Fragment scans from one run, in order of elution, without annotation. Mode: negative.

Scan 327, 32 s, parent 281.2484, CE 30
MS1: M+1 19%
281.249 [999]
173.137 [12]

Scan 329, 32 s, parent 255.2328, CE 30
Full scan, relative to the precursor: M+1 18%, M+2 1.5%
255.233 [999]

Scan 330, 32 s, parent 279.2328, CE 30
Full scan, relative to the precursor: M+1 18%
279.233 [999]
96.959 [6]

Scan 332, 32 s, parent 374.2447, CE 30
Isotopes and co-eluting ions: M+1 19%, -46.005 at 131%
374.245 [999]
124.007 [77]

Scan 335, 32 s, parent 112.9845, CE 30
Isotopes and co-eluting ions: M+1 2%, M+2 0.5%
68.995 [999]
112.985 [63]

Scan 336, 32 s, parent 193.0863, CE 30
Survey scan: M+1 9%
193.086 [999]
193.054 [13]
192.913 [6]

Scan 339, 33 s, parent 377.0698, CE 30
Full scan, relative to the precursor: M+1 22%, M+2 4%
297.113 [999]
377.070 [904]

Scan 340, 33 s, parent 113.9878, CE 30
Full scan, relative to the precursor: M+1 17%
68.995 [999]
69.998 [960]
113.988 [135]

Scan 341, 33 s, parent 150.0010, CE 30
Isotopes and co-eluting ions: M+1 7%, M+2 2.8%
150.001 [999]
149.882 [6]

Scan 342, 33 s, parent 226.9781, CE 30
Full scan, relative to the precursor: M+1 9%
112.985 [999]
68.995 [287]

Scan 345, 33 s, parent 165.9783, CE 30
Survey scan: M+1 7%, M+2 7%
165.978 [999]
134.006 [16]

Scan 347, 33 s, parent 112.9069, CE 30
68.995 [999]

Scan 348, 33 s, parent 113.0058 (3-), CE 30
68.995 [999]

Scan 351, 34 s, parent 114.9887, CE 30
68.995 [999]
114.989 [83]
69.998 [31]

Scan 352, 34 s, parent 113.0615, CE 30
68.995 [999]

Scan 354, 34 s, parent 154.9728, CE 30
112.985 [999]
60.986 [322]
68.995 [251]
59.013 [229]
58.990 [118]

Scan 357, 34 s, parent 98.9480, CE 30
98.948 [999]
82.953 [11]

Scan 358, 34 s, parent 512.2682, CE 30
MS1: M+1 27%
512.269 [999]

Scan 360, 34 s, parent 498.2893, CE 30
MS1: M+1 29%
498.289 [999]

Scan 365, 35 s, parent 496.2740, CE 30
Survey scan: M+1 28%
496.274 [999]
227.018 [21]
322.943 [8]
62.916 [8]
84.881 [8]
167.799 [7]
494.295 [7]
94.929 [7]
52.893 [6]

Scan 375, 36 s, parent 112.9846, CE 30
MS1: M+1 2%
68.995 [999]
112.985 [69]

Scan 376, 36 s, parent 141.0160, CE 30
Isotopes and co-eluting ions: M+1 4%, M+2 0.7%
59.013 [999]
141.020 [37]

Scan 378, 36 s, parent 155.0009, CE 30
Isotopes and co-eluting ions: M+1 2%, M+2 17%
59.013 [999]
112.985 [264]
60.986 [85]
68.995 [67]

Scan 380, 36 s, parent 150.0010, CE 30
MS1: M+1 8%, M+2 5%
150.001 [999]
149.882 [12]
150.116 [6]

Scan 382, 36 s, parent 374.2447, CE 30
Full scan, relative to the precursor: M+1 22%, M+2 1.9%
374.245 [999]

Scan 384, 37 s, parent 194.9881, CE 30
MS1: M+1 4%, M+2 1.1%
112.985 [999]
101.001 [365]
68.995 [230]

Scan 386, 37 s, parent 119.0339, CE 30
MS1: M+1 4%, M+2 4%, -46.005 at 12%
59.013 [999]
50.110 [225]
55.623 [212]
93.111 [207]
59.444 [200]
75.507 [189]

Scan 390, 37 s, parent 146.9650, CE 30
61.987 [999]
57.975 [115]

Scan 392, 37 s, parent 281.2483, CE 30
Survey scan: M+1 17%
281.249 [999]
280.944 [10]

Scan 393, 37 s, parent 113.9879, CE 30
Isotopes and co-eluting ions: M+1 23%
69.998 [999]
68.995 [976]
113.988 [159]

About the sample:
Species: Mus musculus
Acquired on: Thermo Q Exactive HF-X Orbitrap
Sample: genotype: wild type; treatment: fed (control); method: HILIC negative mode; extract: acetonitrile/methanol/water 4/4/2; material: Liver
Data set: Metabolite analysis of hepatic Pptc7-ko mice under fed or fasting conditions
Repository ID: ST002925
